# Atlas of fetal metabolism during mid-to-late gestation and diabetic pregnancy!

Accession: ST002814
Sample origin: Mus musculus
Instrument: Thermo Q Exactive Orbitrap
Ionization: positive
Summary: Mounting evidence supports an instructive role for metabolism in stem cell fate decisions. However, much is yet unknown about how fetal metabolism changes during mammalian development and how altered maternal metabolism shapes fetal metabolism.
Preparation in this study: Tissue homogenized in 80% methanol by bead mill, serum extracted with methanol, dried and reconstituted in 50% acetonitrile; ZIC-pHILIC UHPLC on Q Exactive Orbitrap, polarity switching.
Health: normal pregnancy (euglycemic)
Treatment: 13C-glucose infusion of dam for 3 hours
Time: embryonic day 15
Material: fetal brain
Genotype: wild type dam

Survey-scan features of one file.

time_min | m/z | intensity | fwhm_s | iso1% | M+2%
6.15 | 371.1123 | 1.2e5 | 22 | - | -
6.15 | 372.0824 | 6.9e4 | 25 | - | -
6.15 | 182.0157 | 6.9e4 | 28 | - | -
6.15 | 137.0789 | 6.6e4 | 22 | - | -
6.15 | 144.0654 | 6.0e4 | 44 | - | -
6.15 | 160.1039 | 3.1e4 | 28 | - | -
6.15 | 252.1437 | 2.9e4 | 123 | - | -
6.20 | 116.0391 | 1.7e5 | 32 | - | -
6.20 | 254.1230 | 9.2e4 | 28 | - | -
6.25 | 161.1301 | 9.4e4 | 22 | - | -
6.25 | 188.0349 | 9.1e4 | 19 | - | -
6.25 | 393.1680 | 8.8e4 | 31 | - | -
6.25 | 182.1067 | 5.5e4 | 31 | - | -
6.25 | 203.1023 | 4.1e4 | 31 | - | -
6.25 | 85.0275 | 2.2e4 | 15 | - | -
6.30 | 160.1855 | 2.0e5 | 22 | - | -
6.30 | 160.1530 | 1.5e5 | 22 | - | -
6.30 | 213.0633 | 1.1e5 | 19 | - | -
6.30 | 163.1373 | 1.1e5 | 22 | - | -
6.30 | 160.1606 | 6.9e4 | 22 | - | -
6.30 | 160.1065 | 6.9e4 | 19 | - | -
6.30 | 163.1694 | 6.9e4 | 15 | - | -
6.30 | 160.1198 | 6.8e4 | 13 | - | -
6.30 | 102.0917 | 5.2e4 | 31 | - | -
6.30 | 175.0578 | 5.0e4 | 19 | - | -
6.30 | 175.1688 | 4.8e4 | 22 | - | -
6.30 | 150.0758 | 3.4e4 | 29 | - | -
6.30 | 386.1947 | 3.4e4 | 19 | - | -
6.35 | 162.0955 | 2.1e5 | 22 | - | -
6.35 | 364.1163 | 7.0e4 | 22 | - | -
6.35 | 247.1286 | 6.8e4 | 26 | - | -
6.35 | 159.1127 | 4.2e4 | 60 | - | -
6.35 | 220.0812 | 3.5e4 | 26 | - | -
6.35 | 205.0857 | 2.5e4 | 39 | - | -
6.35 | 290.2684 | 1.9e4 | 26 | - | -
6.41 | 596.2155 | 1.0e5 | 22 | - | -
6.41 | 144.1017 | 9.3e4 | 26 | - | -
6.41 | 270.1192 | 5.7e4 | 26 | - | -
6.41 | 146.9802 | 5.1e4 | 26 | - | -
6.41 | 260.0736 | 4.0e4 | 23 | - | -
6.41 | 170.1165 | 3.5e4 | 66 | - | -
6.41 | 135.1014 | 3.5e4 | 54 | - | -
6.41 | 398.1296 | 3.5e4 | 16 | - | -
6.41 | 237.1957 | 3.1e4 | 54 | - | -
6.41 | 145.0971 | 2.6e4 | 29 | - | -
6.41 | 329.0043 | 2.4e4 | 42 | - | -
6.46 | 203.0524 | 1.6e5 | 39 | 23 | 17
6.46 | 175.1321 | 7.1e4 | 22 | - | -
6.46 | 123.0404 | 5.3e4 | 110 | - | -
6.46 | 279.1180 | 4.2e4 | 23 | - | -
6.46 | 104.0987 | 3.5e4 | 23 | - | -
6.46 | 236.1496 | 3.4e4 | 23 | - | -
6.46 | 208.1905 | 3.3e4 | 54 | - | -
6.46 | 230.1137 | 3.2e4 | 26 | - | -
6.46 | 276.1437 | 2.9e4 | 20 | - | -
6.46 | 172.0964 | 2.9e4 | 32 | - | -
6.46 | 116.1435 | 2.6e4 | 29 | - | -
6.46 | 209.0725 | 2.1e4 | 13 | - | -
6.51 | 269.0391 | 1.7e5 | 20 | - | -
6.51 | 342.2015 | 8.4e4 | 23 | - | -
6.51 | 76.0399 | 7.5e4 | 45 | - | -
6.51 | 262.1282 | 6.0e4 | 19 | - | -
6.51 | 230.0420 | 5.6e4 | 23 | - | -
6.51 | 104.0430 | 5.4e4 | 29 | - | -
6.51 | 213.0156 | 5.2e4 | 19 | - | -
6.51 | 104.0821 | 4.5e4 | 23 | - | -
6.51 | 204.0864 | 4.4e4 | 45 | - | -
6.51 | 158.0811 | 3.8e4 | 48 | - | -
6.51 | 156.1019 | 3.6e4 | 35 | - | -
6.51 | 334.1390 | 3.5e4 | 16 | - | -
6.51 | 257.1488 | 3.4e4 | 48 | - | -
6.51 | 276.1549 | 2.8e4 | 16 | - | -
6.51 | 238.0918 | 2.4e4 | 19 | - | -
6.51 | 207.1589 | 2.3e4 | 35 | - | -
6.51 | 272.1335 | 2.1e4 | 23 | - | -
6.51 | 256.2629 | 1.6e4 | 20 | - | -
6.56 | 167.0482 | 1.9e5 | 23 | - | -
6.56 | 180.0865 | 1.3e5 | 23 | - | -
6.56 | 198.0970 | 6.1e4 | 26 | - | -
6.56 | 139.0177 | 5.9e4 | 120 | - | -
6.56 | 104.0592 | 5.7e4 | 41 | - | -
6.56 | 254.0690 | 4.8e4 | 20 | - | -
6.56 | 291.0210 | 3.7e4 | 16 | - | -
6.56 | 316.1610 | 3.4e4 | 32 | - | -
6.56 | 275.1343 | 2.7e4 | 16 | - | -
6.56 | 163.0712 | 2.5e4 | 23 | - | -
6.56 | 206.0625 | 2.3e4 | 16 | - | -
6.56 | 124.0969 | 2.1e4 | 29 | - | -
6.63 | 225.0713 | 1.3e5 | 35 | - | -
6.63 | 202.0710 | 5.9e4 | 26 | - | -
6.63 | 240.1419 | 5.2e4 | 51 | - | -
6.63 | 168.0765 | 5.0e4 | 23 | - | -
6.63 | 164.0664 | 4.6e4 | 32 | - | -
6.63 | 810.1311 | 4.4e4 | 20 | - | -
6.63 | 330.1288 | 4.0e4 | 23 | - | -
6.63 | 136.0617 | 3.6e4 | 54 | - | -
6.63 | 209.0767 | 3.4e4 | 45 | - | -
6.63 | 194.1386 | 3.0e4 | 35 | - | -
6.63 | 174.0395 | 2.9e4 | 32 | - | -
6.63 | 203.0743 | 2.8e4 | 23 | - | -
